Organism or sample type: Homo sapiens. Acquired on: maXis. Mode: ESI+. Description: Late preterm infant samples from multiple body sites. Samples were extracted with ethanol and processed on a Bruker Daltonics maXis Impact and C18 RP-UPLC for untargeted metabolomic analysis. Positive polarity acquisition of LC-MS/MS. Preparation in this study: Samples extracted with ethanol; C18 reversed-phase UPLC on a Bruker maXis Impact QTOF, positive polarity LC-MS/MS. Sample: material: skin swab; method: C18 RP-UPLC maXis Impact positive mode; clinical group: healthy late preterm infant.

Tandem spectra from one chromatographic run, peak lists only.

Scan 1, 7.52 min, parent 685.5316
85.1027; 89 / 87.0471; 44 / 89.0620; 483 / 97.1040; 38 / 113.1359; 51 / 117.0945; 90 / 127.1497; 41 / 131.0728; 37 / 133.0897; 1000 / 134.0932; 82 / 141.1679; 39 / 175.1014; 31 / 177.1172; 374 / 183.2165; 141 / 221.1464; 81 / 227.2435; 38 / 271.2704; 78 / 309.2013; 47 / 315.2932; 46 / 355.2936; 44 / 362.2469; 35 / 384.2563; 37 / 385.1917; 33 / 445.2466; 132 / 446.2545; 34 / 459.2981; 32 / 619.4611; 58 / 653.4008; 42 / 682.4600; 60 / 685.5281; 45

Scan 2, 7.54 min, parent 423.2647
89.0624; 31 / 133.0888; 38 / 134.9876; 130 / 152.9995; 511 / 162.9844; 345 / 180.9954; 1000 / 181.9989; 57 / 199.0061; 161 / 237.0598; 43

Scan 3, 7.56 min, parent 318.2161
89.0254; 62 / 105.0362; 120 / 119.0045; 46 / 145.0217; 128 / 149.0639; 252 / 150.0679; 224 / 161.0693; 188 / 163.0345; 161 / 181.0438; 130 / 183.0825; 134 / 196.0909; 55 / 205.0987; 188 / 207.0610; 259 / 225.0706; 118 / 227.1152; 166 / 233.0791; 229 / 251.0902; 247 / 252.1773; 46 / 274.1915; 43 / 277.1037; 290 / 296.2025; 142 / 296.7003; 44 / 318.2161; 1000

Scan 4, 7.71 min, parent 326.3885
184.2105; 17 / 186.2268; 205 / 187.2306; 32 / 215.0326; 8 / 326.3884; 1000

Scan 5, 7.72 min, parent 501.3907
115.9660; 9 / 415.1909; 19 / 416.1985; 9 / 433.2056; 35 / 434.2002; 9 / 441.3264; 9 / 443.3464; 11 / 451.2181; 21 / 459.3141; 9 / 498.2957; 21 / 498.3765; 11 / 499.3858; 141 / 501.3894; 1000

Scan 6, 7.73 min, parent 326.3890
183.0864; 8 / 184.2094; 15 / 186.2271; 222 / 187.2337; 24 / 326.3884; 1000

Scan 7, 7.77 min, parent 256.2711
88.0776; 90 / 102.0937; 102 / 115.9710; 50 / 116.1103; 64 / 256.2716; 1000

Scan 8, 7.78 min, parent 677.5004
337.1151; 214 / 338.1169; 45 / 365.1478; 425 / 366.1526; 107 / 675.4852; 13 / 677.4998; 1000

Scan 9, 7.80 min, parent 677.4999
337.1142; 266 / 338.1181; 39 / 365.1466; 619 / 366.1496; 117 / 677.4994; 1000

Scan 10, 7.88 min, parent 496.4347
89.0608; 506 / 133.0909; 1000

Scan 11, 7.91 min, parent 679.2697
337.1140; 472 / 338.1183; 112 / 365.1469; 1000 / 366.1490; 174 / 367.1542; 30 / 677.4983; 737

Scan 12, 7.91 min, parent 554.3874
133.0927; 35 / 337.1106; 40 / 551.3752; 75 / 552.3896; 67 / 554.3874; 1000

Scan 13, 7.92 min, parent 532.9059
530.3782; 48 / 531.3167; 63 / 531.4011; 1000

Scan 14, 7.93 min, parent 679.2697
337.1141; 458 / 338.1177; 106 / 365.1461; 1000 / 366.1500; 206 / 367.1519; 50 / 677.4997; 523

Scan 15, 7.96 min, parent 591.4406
411.3727; 1000 / 412.3770; 341 / 413.3735; 41 / 429.3841; 42 / 589.3495; 32 / 589.4445; 948 / 591.4459; 59

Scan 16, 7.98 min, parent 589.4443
337.1120; 21 / 393.3602; 21 / 411.3730; 687 / 412.3755; 177 / 429.3868; 21 / 587.4034; 25 / 589.4437; 1000

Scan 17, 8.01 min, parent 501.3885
261.1169; 34 / 415.1952; 38 / 433.2010; 34 / 451.2144; 48 / 498.3801; 21 / 499.3874; 365 / 501.3889; 1000

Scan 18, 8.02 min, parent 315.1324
105.0360; 296 / 106.0388; 42 / 149.0635; 1000 / 150.0658; 114

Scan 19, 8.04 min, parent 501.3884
386.1600; 23 / 415.1888; 26 / 433.2049; 55 / 451.2171; 37 / 498.2873; 40 / 498.3741; 24 / 499.3876; 303 / 501.3885; 1000

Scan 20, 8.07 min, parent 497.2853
365.2033; 297 / 385.1577; 177 / 393.1964; 127 / 439.2210; 90 / 441.2196; 341 / 442.2302; 123 / 495.2698; 357 / 495.3586; 83 / 497.2892; 1000

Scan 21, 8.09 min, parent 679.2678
337.1131; 505 / 338.1164; 119 / 365.1454; 1000 / 366.1490; 234 / 677.4958; 149

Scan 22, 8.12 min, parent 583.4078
117.0945; 27 / 337.1127; 46 / 389.2574; 21 / 558.0239; 23 / 580.3911; 47 / 580.8987; 31 / 581.3069; 29 / 581.3617; 22 / 581.4391; 23 / 583.4044; 1000

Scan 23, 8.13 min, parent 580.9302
117.0960; 618 / 267.1671; 529 / 563.3953; 319 / 579.3648; 1000

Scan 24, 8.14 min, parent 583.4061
337.1122; 21 / 581.2955; 23 / 581.4175; 21 / 583.4064; 1000

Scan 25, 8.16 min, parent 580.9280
180.9927; 493 / 235.0092; 260 / 244.9912; 195 / 263.0016; 1000 / 264.0039; 291 / 293.1248; 143 / 319.0655; 221 / 449.2039; 160 / 579.3680; 236

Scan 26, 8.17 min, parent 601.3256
177.0344; 12 / 179.0735; 90 / 215.0488; 17 / 259.0405; 125 / 260.0451; 14 / 261.1119; 18 / 287.1078; 16 / 315.1050; 318 / 316.1072; 50 / 365.1442; 37 / 369.1180; 15 / 399.1949; 11 / 415.1226; 10 / 427.1940; 14 / 443.1942; 40 / 445.2083; 23 / 453.1706; 11 / 471.1862; 79 / 472.1885; 23 / 489.1961; 15 / 499.2547; 79 / 500.2628; 21 / 501.2693; 42 / 502.2744; 10 / 527.2510; 155 / 528.2576; 44 / 545.2617; 161 / 546.2631; 54 / 547.2671; 11 / 597.8639; 10 / 599.4220; 16 / 601.3251; 1000

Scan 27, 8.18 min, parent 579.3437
152.9976; 36 / 162.9829; 83 / 180.9941; 408 / 191.0154; 31 / 199.0037; 82 / 216.9940; 63 / 219.0101; 94 / 235.0064; 315 / 237.0585; 91 / 244.9907; 172 / 263.0020; 1000 / 264.0031; 99 / 281.0125; 48 / 291.0724; 41 / 293.1242; 36 / 319.0662; 149 / 375.1325; 50 / 393.1389; 59 / 449.2048; 71

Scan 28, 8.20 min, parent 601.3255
177.0332; 33 / 179.0731; 128 / 180.0758; 13 / 241.0316; 15 / 259.0417; 168 / 315.1044; 415 / 316.1076; 46 / 365.1444; 17 / 369.1164; 13 / 371.1317; 15 / 415.1229; 14 / 427.1959; 20 / 443.1918; 35 / 445.2081; 23 / 471.1869; 93 / 472.1913; 25 / 489.1940; 14 / 499.2546; 122 / 500.2564; 26 / 501.2695; 47 / 502.2784; 15 / 527.2494; 157 / 528.2522; 44 / 545.2621; 184 / 546.2641; 58 / 601.3248; 1000

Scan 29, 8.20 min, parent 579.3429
152.9986; 59 / 162.9830; 68 / 180.9941; 421 / 199.0049; 81 / 216.9948; 74 / 219.0113; 96 / 235.0064; 323 / 237.0594; 90 / 244.9911; 190 / 263.0016; 1000 / 264.0044; 81 / 281.0122; 33 / 291.0721; 40 / 293.1236; 43 / 319.0670; 143 / 375.1284; 50 / 393.1410; 69 / 449.2025; 66

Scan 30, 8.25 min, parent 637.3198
147.1205; 64 / 239.0526; 43 / 337.0321; 281 / 338.0357; 33 / 393.0966; 366 / 394.0993; 58 / 469.1292; 57 / 525.1920; 319 / 526.1965; 81 / 581.2558; 1000 / 582.2596; 321 / 583.2636; 56 / 637.3188; 394

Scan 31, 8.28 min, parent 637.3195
147.1205; 68 / 239.0528; 46 / 337.0319; 317 / 338.0348; 32 / 393.0962; 374 / 394.0989; 62 / 469.1286; 53 / 525.1931; 334 / 526.1983; 106 / 581.2562; 1000 / 582.2593; 337 / 583.2638; 56 / 637.3199; 377

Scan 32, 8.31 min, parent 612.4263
157.1152; 21 / 337.1150; 28 / 608.8815; 40 / 609.3707; 47 / 609.4019; 53 / 609.9172; 25 / 610.3716; 28 / 612.4270; 1000

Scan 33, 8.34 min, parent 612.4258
265.1248; 18 / 283.2687; 16 / 315.0923; 19 / 365.1510; 16 / 389.2594; 15 / 417.2462; 28 / 608.8857; 40 / 609.3593; 50 / 609.9140; 24 / 610.3437; 31 / 610.4245; 17 / 612.4271; 1000

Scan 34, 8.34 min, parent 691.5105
337.1094; 59 / 581.2510; 44 / 689.3738; 148 / 689.4717; 88 / 691.5118; 1000

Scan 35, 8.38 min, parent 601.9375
117.0929; 511 / 175.1366; 316 / 179.0732; 291 / 259.0394; 455 / 261.1151; 312 / 315.1051; 1000 / 337.1143; 243 / 365.1449; 813 / 366.1483; 438 / 389.2585; 335 / 443.1891; 184 / 445.1984; 235 / 447.3088; 298 / 448.3092; 197 / 471.1816; 319 / 499.2532; 451 / 501.2764; 224 / 505.3459; 231 / 527.2473; 520 / 528.2624; 199 / 545.2605; 610 / 598.3713; 231 / 599.3811; 547 / 600.3647; 203

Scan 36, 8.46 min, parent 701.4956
117.0918; 44 / 337.1026; 44 / 338.1177; 37 / 365.1465; 69 / 699.4288; 35 / 701.4963; 1000

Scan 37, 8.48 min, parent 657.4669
337.1088; 56 / 657.4673; 1000

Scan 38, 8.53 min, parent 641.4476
325.2078; 83 / 326.1968; 18 / 337.1109; 88 / 639.4194; 26 / 639.8940; 15 / 641.4479; 1000

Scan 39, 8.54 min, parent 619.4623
108.0871; 31 / 117.0912; 35 / 269.9448; 34 / 289.9496; 30 / 291.9428; 33 / 311.9544; 36 / 331.9595; 98 / 333.9560; 34 / 351.9655; 71 / 353.9644; 46 / 373.9718; 37 / 393.9803; 156 / 411.9883; 37 / 413.9857; 115 / 415.9813; 138 / 455.9966; 159 / 457.9938; 35 / 476.0024; 193 / 477.9989; 355 / 478.9948; 45 / 540.0169; 1000 / 541.0189; 76 / 558.0261; 385 / 559.0340; 35

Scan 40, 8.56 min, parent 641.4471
117.0910; 21 / 133.0812; 15 / 233.1799; 23 / 325.2083; 114 / 337.1111; 51 / 638.3787; 16 / 639.4190; 24 / 641.4463; 1000
